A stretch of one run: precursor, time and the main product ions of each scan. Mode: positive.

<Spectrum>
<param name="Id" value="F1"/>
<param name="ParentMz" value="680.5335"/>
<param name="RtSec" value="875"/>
<masses>231.143 350.258 350.759 351.261 353.266 354.270 515.394 515.897 516.396</masses>
<heights>37 145 68 16 1000 124 81 61 18</heights>
</Spectrum>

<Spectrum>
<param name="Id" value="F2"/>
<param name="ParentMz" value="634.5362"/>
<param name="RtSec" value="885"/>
<masses>302.145 304.261 305.265 353.266 354.270</masses>
<heights>22 399 65 1000 171</heights>
</Spectrum>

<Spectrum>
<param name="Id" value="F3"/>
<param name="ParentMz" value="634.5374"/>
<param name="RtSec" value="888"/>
<masses>301.142 304.262 305.264 353.266 354.270</masses>
<heights>39 354 82 1000 213</heights>
</Spectrum>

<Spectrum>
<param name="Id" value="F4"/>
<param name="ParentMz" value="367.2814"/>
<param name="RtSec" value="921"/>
<masses>128.070 129.073 367.282</masses>
<heights>369 42 1000</heights>
</Spectrum>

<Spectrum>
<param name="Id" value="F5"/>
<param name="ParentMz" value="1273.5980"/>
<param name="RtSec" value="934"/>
<masses>581.242 582.245 637.305 637.637 638.309 639.311 1273.601</masses>
<heights>132 40 1000 11 349 68 323</heights>
</Spectrum>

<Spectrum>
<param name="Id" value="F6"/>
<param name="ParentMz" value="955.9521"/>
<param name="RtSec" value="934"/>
<masses>393.086 525.180 581.243 582.246 583.249 637.305 638.309 639.312 640.314</masses>
<heights>10 29 310 100 20 1000 364 76 12</heights>
</Spectrum>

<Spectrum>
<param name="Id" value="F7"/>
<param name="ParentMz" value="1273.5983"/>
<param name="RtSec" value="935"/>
<masses>581.243 582.246 637.306 637.634 638.309 639.312 1273.602</masses>
<heights>133 39 1000 12 348 70 307</heights>
</Spectrum>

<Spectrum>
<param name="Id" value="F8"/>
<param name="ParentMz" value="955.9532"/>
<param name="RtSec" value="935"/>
<masses>393.087 525.182 581.243 582.247 583.250 637.306 638.309 639.312 640.315</masses>
<heights>11 27 304 100 18 1000 363 74 14</heights>
</Spectrum>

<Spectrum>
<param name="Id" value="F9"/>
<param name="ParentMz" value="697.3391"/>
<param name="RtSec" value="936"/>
<masses>147.117 239.046 295.108 337.024 393.086 394.091 469.120 525.180 526.184 581.243 582.246 637.305 638.308 639.311 659.286</masses>
<heights>99 58 35 279 337 49 51 286 60 458 184 1000 356 71 144</heights>
</Spectrum>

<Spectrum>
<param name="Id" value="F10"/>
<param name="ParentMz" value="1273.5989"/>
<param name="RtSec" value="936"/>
<masses>581.244 582.248 583.250 637.306 637.638 638.310 639.313 640.317 1273.603</masses>
<heights>190 55 11 1000 14 427 90 12 274</heights>
</Spectrum>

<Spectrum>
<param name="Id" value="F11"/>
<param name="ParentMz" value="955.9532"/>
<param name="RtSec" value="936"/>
<masses>393.086 525.181 581.244 582.247 583.252 637.306 638.309 639.312 640.313</masses>
<heights>13 27 321 97 18 1000 359 79 12</heights>
</Spectrum>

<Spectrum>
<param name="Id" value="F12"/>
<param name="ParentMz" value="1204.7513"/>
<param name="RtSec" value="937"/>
<masses>368.353 369.358 568.457 569.460 570.464</masses>
<heights>112 26 1000 357 64</heights>
</Spectrum>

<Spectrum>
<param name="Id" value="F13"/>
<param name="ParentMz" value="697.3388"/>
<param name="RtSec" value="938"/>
<masses>147.117 189.164 239.048 295.108 337.025 338.029 393.087 394.090 469.119 525.181 526.184 581.243 582.247 583.252 637.305 638.308 639.311 659.287</masses>
<heights>70 22 50 33 226 24 339 44 52 254 66 477 155 27 1000 351 63 99</heights>
</Spectrum>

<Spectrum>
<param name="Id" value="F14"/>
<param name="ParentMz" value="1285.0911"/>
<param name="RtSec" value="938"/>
<masses>581.244 582.247 637.306 638.309 639.313 643.294 659.287 660.291 661.295 966.442 966.946 967.445 967.948 969.438 1273.602 1274.606 1275.606 1285.092</masses>
<heights>105 30 1000 351 82 27 748 262 63 107 137 70 33 34 411 314 112 255</heights>
</Spectrum>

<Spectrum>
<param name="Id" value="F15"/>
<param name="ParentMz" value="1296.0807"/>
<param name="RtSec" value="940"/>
<masses>637.308 638.311 659.287 659.788 660.291 661.295 974.948 975.453 977.435 977.936 978.438 978.938 979.443 1292.575 1293.084 1293.582 1294.096 1296.085</masses>
<heights>55 19 1000 41 354 65 19 15 220 245 135 50 19 20 38 48 39 421</heights>
</Spectrum>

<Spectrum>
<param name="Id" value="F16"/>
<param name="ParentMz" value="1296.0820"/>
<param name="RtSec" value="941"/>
<masses>637.306 638.309 659.287 659.788 660.291 661.294 974.948 975.454 977.433 977.935 978.437 978.940 979.444 1292.576 1293.080 1293.589 1294.096 1296.084</masses>
<heights>62 25 1000 38 338 75 15 25 209 220 132 56 19 23 40 49 29 428</heights>
</Spectrum>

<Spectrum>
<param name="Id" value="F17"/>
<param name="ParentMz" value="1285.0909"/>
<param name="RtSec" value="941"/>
<masses>581.241 637.305 638.309 639.313 659.287 660.291 661.293 966.441 966.944 967.445 967.946 969.432 969.936 1273.600 1274.603 1275.604 1276.612 1285.091</masses>
<heights>112 1000 364 96 844 276 69 98 122 91 43 42 34 459 362 127 35 342</heights>
</Spectrum>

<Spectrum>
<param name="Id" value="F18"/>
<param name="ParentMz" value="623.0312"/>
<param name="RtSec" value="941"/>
<masses>83.049 147.117 253.135 331.955 393.970 413.977 415.971 433.155 434.158 455.988 475.993 477.988 540.006 558.016 565.248 566.252 621.309 623.031</masses>
<heights>86 69 36 52 87 42 39 293 68 57 63 71 153 73 115 52 1000 191</heights>
</Spectrum>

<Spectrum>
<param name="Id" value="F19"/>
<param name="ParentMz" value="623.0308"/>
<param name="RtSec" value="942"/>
<masses>83.049 147.116 253.135 331.954 393.970 413.976 415.973 433.154 434.156 455.986 475.994 477.989 540.007 558.016 565.249 566.252 621.309 623.032</masses>
<heights>86 81 58 66 97 54 44 266 67 62 80 92 166 72 115 57 1000 214</heights>
</Spectrum>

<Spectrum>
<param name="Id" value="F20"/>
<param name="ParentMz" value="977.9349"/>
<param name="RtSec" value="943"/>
<masses>342.336 637.306 638.312 659.288 659.786 660.291 661.295 974.932 977.935</masses>
<heights>37 79 30 1000 24 343 75 46 905</heights>
</Spectrum>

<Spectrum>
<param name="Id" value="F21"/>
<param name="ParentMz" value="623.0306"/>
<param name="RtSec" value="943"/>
<masses>83.049 147.117 253.136 331.954 351.961 393.972 413.978 433.155 434.158 455.988 475.994 477.989 540.006 558.019 565.249 566.252 621.309 623.032</masses>
<heights>136 113 56 84 58 118 69 336 112 91 86 118 220 78 142 63 1000 279</heights>
</Spectrum>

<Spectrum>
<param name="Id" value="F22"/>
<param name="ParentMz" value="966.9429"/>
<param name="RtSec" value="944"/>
<masses>581.242 582.246 637.305 638.307 639.311 659.286 660.291 661.291 966.943</masses>
<heights>312 89 1000 415 76 835 259 56 711</heights>
</Spectrum>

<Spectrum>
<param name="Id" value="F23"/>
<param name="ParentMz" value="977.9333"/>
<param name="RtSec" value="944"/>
<masses>342.337 637.305 638.310 659.286 660.289 661.294 974.927 975.430 977.936</masses>
<heights>44 101 41 1000 365 89 73 42 877</heights>
</Spectrum>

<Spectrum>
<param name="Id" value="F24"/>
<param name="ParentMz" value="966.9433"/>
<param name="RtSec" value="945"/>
<masses>581.244 582.247 637.305 638.308 639.310 654.328 659.286 660.290 661.290 966.943</masses>
<heights>339 110 1000 335 62 39 831 250 58 717</heights>
</Spectrum>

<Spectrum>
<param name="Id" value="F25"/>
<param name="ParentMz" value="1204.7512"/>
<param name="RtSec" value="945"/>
<masses>123.116 368.352 369.355 568.456 569.460 570.463</masses>
<heights>14 116 25 1000 352 64</heights>
</Spectrum>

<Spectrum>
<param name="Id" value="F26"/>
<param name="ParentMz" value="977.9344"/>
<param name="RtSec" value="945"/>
<masses>342.341 581.239 637.306 638.308 659.286 660.290 661.294 974.422 974.926 975.438 977.936</masses>
<heights>25 27 91 34 1000 347 80 34 61 58 900</heights>
</Spectrum>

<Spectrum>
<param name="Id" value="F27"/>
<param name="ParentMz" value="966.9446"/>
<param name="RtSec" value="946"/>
<masses>581.243 582.246 637.305 638.308 639.311 659.286 660.290 661.293 966.943</masses>
<heights>347 96 1000 366 83 869 266 64 698</heights>
</Spectrum>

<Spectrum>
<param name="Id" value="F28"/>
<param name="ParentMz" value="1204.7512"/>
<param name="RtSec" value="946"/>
<masses>123.117 368.352 369.355 568.456 569.460 570.463</masses>
<heights>11 104 26 1000 353 62</heights>
</Spectrum>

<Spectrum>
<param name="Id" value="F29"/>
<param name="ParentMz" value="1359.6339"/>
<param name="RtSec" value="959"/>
<masses>691.312 692.315 693.319 1359.634</masses>
<heights>1000 340 71 458</heights>
</Spectrum>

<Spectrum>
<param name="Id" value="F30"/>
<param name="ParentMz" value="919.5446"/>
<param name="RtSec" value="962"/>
<masses>284.294 378.290 378.792 557.944 558.441 561.237 562.241 563.245 581.241 637.304 638.308</masses>
<heights>58 45 40 35 23 1000 319 43 74 105 35</heights>
</Spectrum>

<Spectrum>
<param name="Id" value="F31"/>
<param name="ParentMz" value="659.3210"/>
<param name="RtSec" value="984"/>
<masses>301.141 659.322</masses>
<heights>118 1000</heights>
</Spectrum>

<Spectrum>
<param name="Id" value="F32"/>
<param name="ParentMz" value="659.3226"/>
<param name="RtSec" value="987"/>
<masses>301.141 659.323</masses>
<heights>126 1000</heights>
</Spectrum>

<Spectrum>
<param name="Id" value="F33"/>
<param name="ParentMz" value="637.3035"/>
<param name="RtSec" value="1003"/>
<masses>83.049 91.054 147.117 148.120 161.132 163.015 189.164 239.046 260.993 307.108 337.025 338.027 363.172 393.086 394.091 413.054 449.148 637.304</masses>
<heights>64 27 347 45 28 46 44 27 154 54 527 58 37 607 87 26 38 1000</heights>
</Spectrum>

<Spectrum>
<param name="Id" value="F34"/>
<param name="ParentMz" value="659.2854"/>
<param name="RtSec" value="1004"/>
<masses>301.141 659.288</masses>
<heights>150 1000</heights>
</Spectrum>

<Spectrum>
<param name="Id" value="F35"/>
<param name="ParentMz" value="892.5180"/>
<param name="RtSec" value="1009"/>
<masses>144.138 178.120 179.126 212.200 234.182 235.184 250.177 251.175 252.192 265.188 335.115 336.119 349.120 379.118 380.118 651.314 890.516 892.520</masses>
<heights>81 99 90 180 633 141 410 81 74 208 123 142 77 247 123 91 82 1000</heights>
</Spectrum>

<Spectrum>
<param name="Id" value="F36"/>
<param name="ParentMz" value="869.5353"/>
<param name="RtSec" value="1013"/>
<masses>212.200 336.186 337.185 372.207 406.264 407.265 424.274 436.262 438.258 466.260 467.260 468.257 484.272 485.273 596.333 597.333 598.334 869.539</masses>
<heights>318 205 98 110 241 124 100 147 125 227 137 133 202 117 1000 734 252 108</heights>
</Spectrum>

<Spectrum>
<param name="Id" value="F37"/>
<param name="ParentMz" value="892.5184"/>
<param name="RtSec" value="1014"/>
<masses>127.111 178.120 179.127 212.201 234.183 235.184 250.050 250.178 251.178 252.191 265.189 266.191 335.117 336.118 379.117 380.117 651.315 892.520</masses>
<heights>99 109 141 187 725 237 105 421 95 80 324 104 190 139 284 119 91 1000</heights>
</Spectrum>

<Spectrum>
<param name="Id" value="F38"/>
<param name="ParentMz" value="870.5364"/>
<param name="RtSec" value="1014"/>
<masses>212.200 336.186 337.186 354.197 372.208 406.264 407.266 436.263 438.256 466.260 467.259 468.255 484.271 485.270 596.333 597.333 598.335 599.335</masses>
<heights>281 233 110 95 104 243 125 120 132 250 171 160 196 104 1000 718 304 87</heights>
</Spectrum>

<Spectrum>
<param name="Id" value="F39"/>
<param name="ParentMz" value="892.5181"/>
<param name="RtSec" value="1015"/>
<masses>127.111 178.119 179.127 212.200 234.182 235.184 250.050 250.177 251.177 252.192 265.188 266.191 335.115 336.117 379.117 380.118 651.315 892.519</masses>
<heights>103 118 153 185 739 182 115 454 100 97 316 115 219 140 308 149 97 1000</heights>
</Spectrum>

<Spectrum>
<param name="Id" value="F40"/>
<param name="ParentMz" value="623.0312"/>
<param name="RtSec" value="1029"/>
<masses>125.991 269.937 287.946 289.943 290.928 331.955 351.959 393.971 395.967 413.976 415.972 455.989 475.994 477.989 540.006 541.008 558.017 623.031</masses>
<heights>96 107 81 188 87 240 156 356 81 261 202 283 300 412 762 108 235 1000</heights>
</Spectrum>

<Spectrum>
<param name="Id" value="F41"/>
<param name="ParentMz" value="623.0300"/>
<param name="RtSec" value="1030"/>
<masses>125.991 289.943 290.928 291.939 331.954 351.959 353.956 393.971 413.977 415.972 455.987 457.984 475.995 477.989 540.007 541.008 558.016 623.031</masses>
<heights>122 177 105 107 326 186 140 412 258 236 369 108 375 431 830 106 316 1000</heights>
</Spectrum>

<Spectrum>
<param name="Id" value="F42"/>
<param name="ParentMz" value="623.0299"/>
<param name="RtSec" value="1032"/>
<masses>269.936 289.943 290.929 291.939 329.958 331.955 333.951 351.960 393.971 413.977 415.973 455.988 475.994 477.990 540.006 541.009 558.018 623.031</masses>
<heights>113 123 95 88 93 287 87 193 422 212 247 284 318 411 911 96 287 1000</heights>
</Spectrum>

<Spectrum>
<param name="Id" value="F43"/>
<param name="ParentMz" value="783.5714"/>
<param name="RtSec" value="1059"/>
<masses>281.171 301.141 393.297 394.300 395.306 413.266 414.270</masses>
<heights>20 52 1000 246 25 502 120</heights>
</Spectrum>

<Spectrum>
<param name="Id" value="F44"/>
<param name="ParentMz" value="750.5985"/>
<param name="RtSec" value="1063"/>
<masses>171.006 189.016 301.141 302.145 360.325 413.266 414.269 415.272</masses>
<heights>14 18 113 23 25 1000 223 29</heights>
</Spectrum>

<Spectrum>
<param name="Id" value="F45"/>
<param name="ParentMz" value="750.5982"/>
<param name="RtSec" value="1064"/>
<masses>171.006 189.016 301.140 302.144 360.325 413.266 414.269 415.272</masses>
<heights>10 22 133 22 28 1000 240 26</heights>
</Spectrum>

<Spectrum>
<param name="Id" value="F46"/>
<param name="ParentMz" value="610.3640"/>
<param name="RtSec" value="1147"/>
<masses>327.077 328.082 383.141 384.145 439.204 440.207 495.266 551.328 552.331 573.311</masses>
<heights>323 53 804 181 1000 236 161 999 297 126</heights>
</Spectrum>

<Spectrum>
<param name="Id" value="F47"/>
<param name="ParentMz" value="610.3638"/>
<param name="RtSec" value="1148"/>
<masses>327.078 328.080 383.141 384.144 439.203 440.208 495.264 551.327 552.331 573.309</masses>
<heights>281 40 739 166 896 242 133 1000 317 131</heights>
</Spectrum>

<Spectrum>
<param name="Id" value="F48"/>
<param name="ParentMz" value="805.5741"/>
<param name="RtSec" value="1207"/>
<masses>124.087 805.579</masses>
<heights>53 1000</heights>
</Spectrum>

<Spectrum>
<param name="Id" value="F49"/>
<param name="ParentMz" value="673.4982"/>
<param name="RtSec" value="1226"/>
<masses>70.065 115.086 673.500</masses>
<heights>29 91 1000</heights>
</Spectrum>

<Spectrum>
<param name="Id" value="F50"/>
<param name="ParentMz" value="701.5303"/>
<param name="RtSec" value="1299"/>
<masses>115.087 118.094 137.068 391.292 699.579 701.531</masses>
<heights>42 59 129 48 46 1000</heights>
</Spectrum>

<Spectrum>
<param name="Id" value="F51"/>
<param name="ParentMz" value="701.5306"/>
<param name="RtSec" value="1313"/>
<masses>115.086 119.094 120.092 137.068 391.295 699.630 701.531</masses>
<heights>43 89 60 196 51 65 1000</heights>
</Spectrum>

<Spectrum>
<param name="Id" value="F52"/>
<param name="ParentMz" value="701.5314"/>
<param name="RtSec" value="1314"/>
<masses>115.086 118.094 119.094 120.096 137.069 391.294 699.628 701.530</masses>
<heights>34 94 85 78 187 49 70 1000</heights>
</Spectrum>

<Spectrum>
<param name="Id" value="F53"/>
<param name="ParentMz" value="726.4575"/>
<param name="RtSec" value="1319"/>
<masses>413.276 685.434 686.438 687.442</masses>
<heights>34 1000 481 93</heights>
</Spectrum>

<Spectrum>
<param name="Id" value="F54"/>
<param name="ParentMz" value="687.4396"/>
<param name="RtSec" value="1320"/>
<masses>115.086 116.089 118.094 684.587 685.434 685.594 687.441</masses>
<heights>49 21 11 10 1000 32 153</heights>
</Spectrum>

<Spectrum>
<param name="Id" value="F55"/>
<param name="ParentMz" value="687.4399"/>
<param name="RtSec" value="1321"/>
<masses>70.065 115.087 116.070 116.088 117.092 118.094 685.435 685.593 687.442</masses>
<heights>14 53 15 20 15 10 1000 31 146</heights>
</Spectrum>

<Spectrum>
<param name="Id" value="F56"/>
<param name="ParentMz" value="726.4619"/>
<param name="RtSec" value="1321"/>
<masses>413.277 664.454 685.434 686.437 687.441</masses>
<heights>24 25 1000 464 109</heights>
</Spectrum>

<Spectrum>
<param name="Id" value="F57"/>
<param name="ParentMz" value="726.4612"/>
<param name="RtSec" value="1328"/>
<masses>413.278 496.269 685.434 686.438 687.442</masses>
<heights>33 20 1000 432 96</heights>
</Spectrum>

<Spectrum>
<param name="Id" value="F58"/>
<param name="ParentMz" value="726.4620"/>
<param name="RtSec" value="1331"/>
<masses>413.276 685.434 686.437 687.439</masses>
<heights>37 1000 478 103</heights>
</Spectrum>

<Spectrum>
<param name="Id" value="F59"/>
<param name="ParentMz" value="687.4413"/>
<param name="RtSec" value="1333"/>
<masses>70.065 115.086 116.070 116.087 117.092 118.094 684.587 685.434 685.591 687.441</masses>
<heights>15 71 16 29 18 12 13 1000 37 137</heights>
</Spectrum>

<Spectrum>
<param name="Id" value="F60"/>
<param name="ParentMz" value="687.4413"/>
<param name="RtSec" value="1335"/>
<masses>70.065 115.086 116.071 116.088 117.092 118.094 684.587 685.434 685.591 687.441</masses>
<heights>16 67 25 30 17 13 16 1000 45 147</heights>
</Spectrum>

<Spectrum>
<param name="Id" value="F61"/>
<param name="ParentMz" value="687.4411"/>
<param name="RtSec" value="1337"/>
<masses>70.065 115.087 116.071 116.088 117.092 684.587 685.434 685.590 687.440</masses>
<heights>19 80 22 34 16 14 1000 40 144</heights>
</Spectrum>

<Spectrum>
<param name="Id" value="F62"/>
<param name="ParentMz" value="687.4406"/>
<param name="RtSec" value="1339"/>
<masses>70.065 115.086 116.070 116.087 117.091 118.095 354.295 684.586 685.434 685.589 687.441</masses>
<heights>18 87 24 30 19 11 12 15 1000 39 156</heights>
</Spectrum>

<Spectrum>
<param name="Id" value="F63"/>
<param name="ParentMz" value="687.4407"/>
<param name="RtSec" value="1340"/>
<masses>70.065 115.086 116.071 116.089 117.092 352.284 684.587 685.434 685.587 687.441</masses>
<heights>18 65 16 29 18 10 19 1000 37 151</heights>
</Spectrum>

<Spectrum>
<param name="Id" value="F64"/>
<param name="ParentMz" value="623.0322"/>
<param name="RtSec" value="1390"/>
<masses>115.087 125.992 269.937 289.943 290.927 291.939 331.954 351.960 393.971 413.976 415.974 455.987 475.994 477.990 540.006 558.017 623.031</masses>
<heights>302 117 116 221 114 128 298 164 442 211 208 320 327 495 885 236 1000</heights>
</Spectrum>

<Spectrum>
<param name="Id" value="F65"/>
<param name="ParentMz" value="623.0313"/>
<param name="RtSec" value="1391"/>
<masses>115.086 125.991 269.936 289.943 290.928 291.939 331.954 351.959 353.959 393.971 413.977 415.973 455.988 475.994 477.988 540.007 558.018 623.031</masses>
<heights>357 208 148 250 182 138 423 226 140 529 336 168 266 324 524 845 306 1000</heights>
</Spectrum>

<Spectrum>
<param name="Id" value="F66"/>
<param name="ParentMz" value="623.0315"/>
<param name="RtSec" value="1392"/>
<masses>115.087 125.992 269.937 287.950 289.943 290.927 291.939 331.953 351.961 393.970 413.978 415.973 455.987 475.993 477.990 540.007 558.017 623.032</masses>
<heights>160 147 114 148 209 136 167 345 245 424 200 262 287 301 484 910 271 1000</heights>
</Spectrum>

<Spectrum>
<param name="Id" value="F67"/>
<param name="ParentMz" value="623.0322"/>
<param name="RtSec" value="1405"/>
<masses>125.991 289.943 290.927 291.936 311.946 331.953 351.960 353.956 393.971 413.976 415.972 455.988 457.983 475.995 477.988 540.007 558.018 623.030</masses>
<heights>97 142 111 99 97 242 122 126 382 165 226 243 89 264 404 638 249 1000</heights>
</Spectrum>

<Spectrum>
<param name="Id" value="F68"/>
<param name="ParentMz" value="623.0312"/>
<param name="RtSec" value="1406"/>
<masses>125.991 186.962 269.937 289.943 290.927 291.937 331.955 351.960 393.971 413.977 415.975 455.989 457.984 475.994 477.990 540.007 558.017 623.031</masses>
<heights>132 114 151 208 119 125 384 266 537 301 286 322 164 386 483 929 331 1000</heights>
</Spectrum>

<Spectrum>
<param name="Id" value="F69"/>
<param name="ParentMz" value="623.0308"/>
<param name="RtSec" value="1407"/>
<masses>186.964 269.938 289.944 290.927 291.940 311.949 331.955 351.961 393.971 413.977 415.974 455.988 457.982 475.994 477.988 540.007 558.019 623.031</masses>
<heights>135 214 266 159 134 140 416 259 509 393 255 405 139 392 456 1000 386 978</heights>
</Spectrum>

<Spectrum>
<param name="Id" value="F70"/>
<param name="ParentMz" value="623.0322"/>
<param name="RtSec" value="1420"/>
<masses>269.937 289.943 290.928 291.937 311.951 331.954 351.961 393.971 395.966 413.977 415.973 455.988 475.993 477.990 540.007 541.011 558.018 623.032</masses>
<heights>109 162 95 99 84 209 139 411 83 297 147 252 275 338 818 123 268 1000</heights>
</Spectrum>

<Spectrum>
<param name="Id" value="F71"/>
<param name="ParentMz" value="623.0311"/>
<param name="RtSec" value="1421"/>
<masses>125.991 269.936 289.944 291.938 311.948 331.954 333.950 351.960 393.972 413.978 415.974 455.987 457.984 475.995 477.990 540.006 558.018 623.031</masses>
<heights>133 155 228 129 119 378 126 236 463 264 248 323 119 380 536 873 296 1000</heights>
</Spectrum>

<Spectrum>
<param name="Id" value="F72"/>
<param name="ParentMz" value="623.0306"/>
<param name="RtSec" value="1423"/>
<masses>125.992 269.937 289.944 290.929 291.939 331.954 333.952 351.960 353.958 393.971 413.977 415.973 455.987 475.994 477.990 540.007 558.017 623.032</masses>
<heights>148 181 213 135 120 310 129 250 130 473 311 234 305 340 450 981 238 1000</heights>
</Spectrum>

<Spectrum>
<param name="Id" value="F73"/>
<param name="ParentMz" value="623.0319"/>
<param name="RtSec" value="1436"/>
<masses>125.992 269.936 289.944 290.927 329.959 331.954 333.949 351.961 353.959 393.972 413.979 415.974 455.988 475.994 477.991 540.008 558.017 623.032</masses>
<heights>162 128 265 132 135 267 171 236 133 470 257 321 323 403 487 832 341 1000</heights>
</Spectrum>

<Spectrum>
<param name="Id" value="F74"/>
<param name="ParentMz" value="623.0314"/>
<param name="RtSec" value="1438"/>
<masses>125.992 269.937 289.942 290.928 291.939 331.953 351.960 353.956 393.970 395.965 413.977 415.973 455.986 475.993 477.988 540.007 558.017 623.031</masses>
<heights>62 104 112 83 76 214 143 103 435 89 256 248 285 403 362 766 287 1000</heights>
</Spectrum>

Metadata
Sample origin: Burkholderia cenocepacia
Mass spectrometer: impact II
Medium: M9 minimal medium
Method: positive mode, impact II
Genotype: wild type
Extract: ethyl acetate
Strain: K56-2
Title: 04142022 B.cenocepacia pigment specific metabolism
